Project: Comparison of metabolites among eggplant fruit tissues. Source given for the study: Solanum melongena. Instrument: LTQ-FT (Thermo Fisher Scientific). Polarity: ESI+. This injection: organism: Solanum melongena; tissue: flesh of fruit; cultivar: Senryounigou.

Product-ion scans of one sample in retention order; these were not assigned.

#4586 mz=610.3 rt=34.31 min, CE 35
M/Z | abundance
195.1 | 14
365.2 | 14
368.3 | 10
396.5 | 6
397.2 | 93
398.4 | 22
436.3 | 14
448.3 | 100
449.3 | 23
577.4 | 22

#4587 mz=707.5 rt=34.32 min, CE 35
M/Z | abundance
317.3 | 4
473.7 | 2
577.6 | 2
595.5 | 100
596.5 | 20
613.4 | 2

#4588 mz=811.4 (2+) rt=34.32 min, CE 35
M/Z | abundance
666.1 | 12
680.1 | 49
681.1 | 12
723.0 | 10
736.7 | 100
737.6 | 18
788.1 | 18
793.7 | 9
1164.6 | 16
1165.6 | 13

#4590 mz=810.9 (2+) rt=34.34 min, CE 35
M/Z | abundance
666.2 | 18
679.8 | 41
680.6 | 33
722.7 | 19
736.6 | 100
737.4 | 15
788.2 | 16
1065.5 | 10
1164.6 | 22
1165.6 | 10

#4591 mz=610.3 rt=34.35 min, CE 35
M/Z | abundance
195.1 | 14
365.2 | 15
368.3 | 12
397.3 | 100
398.3 | 23
436.2 | 12
448.2 | 89
449.2 | 22
577.3 | 25
578.3 | 10

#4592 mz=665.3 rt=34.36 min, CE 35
M/Z | abundance
275.2 | 2
283.3 | 3
293.2 | 15
419.3 | 7
436.8 | 3
437.4 | 17
455.2 | 100
473.0 | 42
629.0 | 7
647.1 | 11

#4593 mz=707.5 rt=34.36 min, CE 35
M/Z | abundance
317.3 | 4
335.3 | 2
521.5 | 3
595.5 | 100
596.6 | 23

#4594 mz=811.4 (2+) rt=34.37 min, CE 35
M/Z | abundance
666.1 | 11
679.8 | 33
680.6 | 38
722.6 | 18
736.7 | 100
737.5 | 11
788.2 | 19
793.6 | 10
1164.7 | 22
1165.6 | 13

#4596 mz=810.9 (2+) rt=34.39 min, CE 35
M/Z | abundance
665.9 | 19
666.6 | 20
679.8 | 48
680.6 | 42
722.7 | 24
736.4 | 100
737.1 | 71
788.3 | 22
1164.6 | 29
1165.6 | 20

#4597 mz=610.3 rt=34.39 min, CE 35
M/Z | abundance
195.2 | 13
365.3 | 13
368.2 | 10
397.2 | 100
398.3 | 22
436.2 | 14
448.3 | 100
449.4 | 25
577.4 | 22
578.3 | 9

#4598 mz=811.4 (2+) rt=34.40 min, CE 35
M/Z | abundance
665.9 | 10
666.6 | 9
679.8 | 33
680.6 | 32
722.6 | 17
736.6 | 100
737.6 | 22
787.9 | 11
1164.6 | 18
1165.7 | 9

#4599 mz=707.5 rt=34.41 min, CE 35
M/Z | abundance
317.4 | 2
577.6 | 3
595.5 | 100
596.5 | 24
613.6 | 2

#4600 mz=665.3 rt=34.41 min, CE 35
M/Z | abundance
283.2 | 5
293.3 | 11
419.3 | 2
437.4 | 16
455.2 | 100
473.1 | 47
474.1 | 3
503.1 | 5
629.2 | 3
646.9 | 8

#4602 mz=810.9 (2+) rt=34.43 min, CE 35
M/Z | abundance
665.8 | 10
666.7 | 10
679.9 | 34
680.6 | 34
722.6 | 17
736.6 | 100
737.6 | 17
788.0 | 13
1164.6 | 21
1165.6 | 14

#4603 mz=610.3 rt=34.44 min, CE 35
M/Z | abundance
195.1 | 17
365.4 | 13
368.3 | 11
397.3 | 99
398.4 | 22
436.2 | 14
448.3 | 100
449.3 | 21
577.3 | 24
578.3 | 9

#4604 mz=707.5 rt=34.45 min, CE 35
M/Z | abundance
317.4 | 2
595.5 | 100
596.6 | 21

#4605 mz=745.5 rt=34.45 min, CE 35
M/Z | abundance
313.4 | 11
317.7 | 14
335.3 | 21
573.5 | 100
607.3 | 19
656.1 | 27
688.0 | 12
693.9 | 32
727.5 | 11
728.4 | 16

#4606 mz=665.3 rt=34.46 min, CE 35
M/Z | abundance
283.3 | 5
293.3 | 7
419.2 | 5
437.3 | 12
455.3 | 100
471.6 | 3
473.0 | 25
629.5 | 10
646.3 | 5
647.3 | 7

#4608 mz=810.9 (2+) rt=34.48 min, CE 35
M/Z | abundance
666.2 | 27
679.9 | 53
680.5 | 53
722.8 | 21
736.4 | 88
737.1 | 100
788.2 | 18
1065.7 | 11
1164.6 | 24
1165.6 | 14

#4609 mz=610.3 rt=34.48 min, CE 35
M/Z | abundance
195.1 | 15
365.2 | 14
368.4 | 11
397.3 | 91
398.3 | 24
436.2 | 17
448.2 | 100
449.3 | 24
577.3 | 23
578.3 | 9

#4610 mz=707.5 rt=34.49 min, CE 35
M/Z | abundance
317.4 | 4
467.6 | 2
539.5 | 3
559.6 | 2
577.6 | 3
595.5 | 100
596.6 | 23
689.4 | 2

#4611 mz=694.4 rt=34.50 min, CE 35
M/Z | abundance
243.4 | 10
261.3 | 19
335.4 | 17
353.2 | 100
497.4 | 23
514.3 | 16
514.9 | 24
595.4 | 8
597.7 | 8
659.3 | 8

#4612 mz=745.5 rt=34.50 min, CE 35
M/Z | abundance
271.4 | 10
317.3 | 17
467.2 | 12
546.3 | 9
571.7 | 14
573.4 | 100
607.4 | 13
608.6 | 9
654.3 | 10
693.2 | 11

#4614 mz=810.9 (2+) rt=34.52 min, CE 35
M/Z | abundance
666.2 | 19
680.1 | 63
681.0 | 8
722.6 | 13
736.6 | 100
737.5 | 18
788.2 | 19
1065.6 | 10
1164.6 | 20
1165.6 | 12

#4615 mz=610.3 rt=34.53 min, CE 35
M/Z | abundance
195.2 | 14
236.2 | 9
365.3 | 12
368.2 | 12
397.3 | 98
398.3 | 26
436.3 | 13
448.3 | 100
449.3 | 24
577.3 | 25

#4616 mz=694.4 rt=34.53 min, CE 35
M/Z | abundance
243.3 | 14
261.3 | 24
335.3 | 15
353.3 | 100
469.5 | 4
497.3 | 14
514.3 | 6
514.9 | 31
595.7 | 6
659.1 | 12

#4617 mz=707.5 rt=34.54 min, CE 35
M/Z | abundance
539.5 | 3
595.5 | 100
596.6 | 23

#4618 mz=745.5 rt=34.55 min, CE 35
M/Z | abundance
261.2 | 10
317.5 | 23
404.8 | 5
573.3 | 100
609.6 | 8
629.7 | 5
633.6 | 9
637.0 | 5
693.9 | 6
699.5 | 5

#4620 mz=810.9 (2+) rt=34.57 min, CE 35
M/Z | abundance
666.1 | 26
679.8 | 47
680.5 | 60
723.2 | 16
736.3 | 100
737.0 | 73
737.7 | 28
788.2 | 29
1164.6 | 33
1165.6 | 18

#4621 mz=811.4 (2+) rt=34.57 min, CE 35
M/Z | abundance
680.0 | 64
681.1 | 14
722.5 | 11
723.2 | 9
736.6 | 100
737.6 | 22
788.1 | 16
1065.5 | 8
1164.6 | 18
1165.6 | 12

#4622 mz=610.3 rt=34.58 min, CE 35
M/Z | abundance
195.1 | 17
365.3 | 12
368.3 | 10
397.3 | 100
398.3 | 23
436.3 | 13
448.2 | 100
449.3 | 27
577.3 | 29
578.4 | 9

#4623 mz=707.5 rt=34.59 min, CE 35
M/Z | abundance
317.3 | 2
335.3 | 4
595.5 | 100
596.5 | 28

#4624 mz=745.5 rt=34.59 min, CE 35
M/Z | abundance
317.2 | 15
335.4 | 7
467.3 | 9
573.5 | 100
607.6 | 9
647.1 | 9
656.5 | 14
681.3 | 16
694.9 | 18
727.2 | 13

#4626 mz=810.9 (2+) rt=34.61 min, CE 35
M/Z | abundance
666.7 | 13
680.1 | 55
681.0 | 14
723.2 | 10
736.6 | 100
737.6 | 19
788.2 | 18
1065.6 | 10
1164.6 | 22
1165.6 | 13

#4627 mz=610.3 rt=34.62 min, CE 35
M/Z | abundance
195.2 | 17
236.2 | 9
365.2 | 12
368.3 | 10
397.3 | 100
398.3 | 24
436.2 | 11
448.3 | 99
449.2 | 24
577.3 | 23

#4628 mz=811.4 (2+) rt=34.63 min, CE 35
M/Z | abundance
666.0 | 17
666.8 | 11
680.1 | 88
681.1 | 18
722.7 | 21
736.5 | 100
737.2 | 72
788.2 | 24
1164.6 | 25
1165.6 | 17

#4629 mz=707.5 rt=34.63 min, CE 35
M/Z | abundance
317.3 | 5
595.5 | 100
596.6 | 22

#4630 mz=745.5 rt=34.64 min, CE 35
M/Z | abundance
269.2 | 9
467.4 | 17
573.5 | 100
575.2 | 6
608.5 | 6
614.8 | 5
658.5 | 6
684.6 | 6
693.9 | 7
727.3 | 5

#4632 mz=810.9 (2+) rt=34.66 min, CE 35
M/Z | abundance
666.5 | 11
680.1 | 75
722.4 | 12
736.6 | 100
737.6 | 26
788.0 | 23
1065.6 | 13
1164.6 | 20
1165.6 | 13
1221.6 | 14

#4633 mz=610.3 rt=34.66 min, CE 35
M/Z | abundance
195.2 | 19
365.2 | 14
368.3 | 12
397.3 | 100
398.3 | 30
436.3 | 16
448.3 | 100
449.3 | 30
577.3 | 27
578.4 | 11

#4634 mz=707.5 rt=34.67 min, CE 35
M/Z | abundance
317.4 | 3
577.7 | 3
595.5 | 100
596.6 | 22

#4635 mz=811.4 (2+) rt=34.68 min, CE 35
M/Z | abundance
666.1 | 16
679.8 | 30
680.5 | 35
722.7 | 14
736.6 | 100
737.6 | 16
788.2 | 16
1164.6 | 14
1165.6 | 11
1221.6 | 10

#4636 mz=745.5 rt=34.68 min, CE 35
M/Z | abundance
313.4 | 9
317.2 | 12
335.7 | 12
572.9 | 19
573.5 | 100
609.5 | 9
647.3 | 13
657.2 | 11
726.6 | 23
727.5 | 11

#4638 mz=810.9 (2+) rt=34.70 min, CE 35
M/Z | abundance
666.2 | 15
679.9 | 31
680.6 | 31
722.6 | 14
736.6 | 100
737.7 | 21
788.2 | 17
1065.5 | 9
1164.5 | 18
1165.5 | 11

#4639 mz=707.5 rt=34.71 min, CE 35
M/Z | abundance
317.5 | 4
595.5 | 100
596.5 | 16

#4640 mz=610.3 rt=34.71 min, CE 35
M/Z | abundance
195.2 | 17
365.3 | 11
368.3 | 12
397.2 | 100
398.2 | 24
436.1 | 13
448.2 | 100
449.2 | 24
577.3 | 21
578.4 | 10

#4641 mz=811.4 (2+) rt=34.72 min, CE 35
M/Z | abundance
666.1 | 23
680.1 | 94
681.1 | 18
722.5 | 19
736.4 | 100
737.1 | 84
738.1 | 15
788.1 | 32
1164.6 | 32
1165.6 | 19

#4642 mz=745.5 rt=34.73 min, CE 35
M/Z | abundance
317.2 | 14
353.7 | 4
529.4 | 5
573.5 | 100
574.3 | 6
575.4 | 5
603.8 | 6
709.8 | 7
726.3 | 10
727.2 | 20

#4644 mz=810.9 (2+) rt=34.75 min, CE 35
M/Z | abundance
666.1 | 14
680.1 | 54
722.7 | 16
736.7 | 100
737.5 | 22
788.1 | 15
1065.5 | 9
1164.6 | 18
1165.6 | 12
1221.5 | 9

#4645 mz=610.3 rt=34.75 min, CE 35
M/Z | abundance
195.2 | 16
236.2 | 8
365.4 | 12
368.2 | 8
397.3 | 83
398.3 | 25
436.1 | 14
448.2 | 100
449.3 | 23
577.4 | 21

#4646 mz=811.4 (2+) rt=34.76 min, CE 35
M/Z | abundance
666.2 | 16
680.1 | 55
681.1 | 11
722.6 | 13
736.7 | 100
737.6 | 18
788.2 | 15
1164.6 | 21
1165.6 | 10
1221.6 | 8

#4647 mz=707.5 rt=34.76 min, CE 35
M/Z | abundance
317.3 | 4
577.7 | 3
595.5 | 100
596.7 | 25
613.6 | 3

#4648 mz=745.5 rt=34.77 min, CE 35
M/Z | abundance
317.2 | 7
318.2 | 9
439.9 | 7
461.5 | 7
572.7 | 24
573.6 | 100
633.4 | 6
672.1 | 10
726.8 | 8
727.5 | 10

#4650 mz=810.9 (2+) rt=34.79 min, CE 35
M/Z | abundance
665.8 | 13
666.6 | 11
679.8 | 35
680.5 | 42
722.7 | 15
736.7 | 100
737.6 | 21
788.2 | 20
1164.6 | 23
1165.6 | 19

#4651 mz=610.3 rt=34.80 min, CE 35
M/Z | abundance
195.1 | 18
236.2 | 9
365.3 | 12
368.2 | 11
397.2 | 100
398.3 | 25
436.3 | 13
448.3 | 98
449.3 | 26
577.4 | 24

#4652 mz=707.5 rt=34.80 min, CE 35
M/Z | abundance
539.5 | 2
595.5 | 100
596.6 | 17

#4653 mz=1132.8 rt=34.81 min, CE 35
M/Z | abundance
665.4 | 3
810.4 | 2
892.3 | 2
1043.3 | 5
1083.6 | 3
1101.4 | 100
1102.4 | 4

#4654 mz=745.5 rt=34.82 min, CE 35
M/Z | abundance
313.3 | 33
317.1 | 11
467.5 | 10
573.4 | 100
574.4 | 13
657.2 | 11
672.6 | 25
694.5 | 23
709.5 | 10
727.7 | 53

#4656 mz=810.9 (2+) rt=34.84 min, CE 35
M/Z | abundance
665.9 | 11
680.1 | 58
681.0 | 13
723.1 | 10
736.6 | 100
737.6 | 21
788.2 | 13
1065.5 | 10
1164.5 | 18
1165.5 | 9

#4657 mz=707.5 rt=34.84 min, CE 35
M/Z | abundance
317.3 | 4
335.5 | 2
595.4 | 100
596.5 | 26
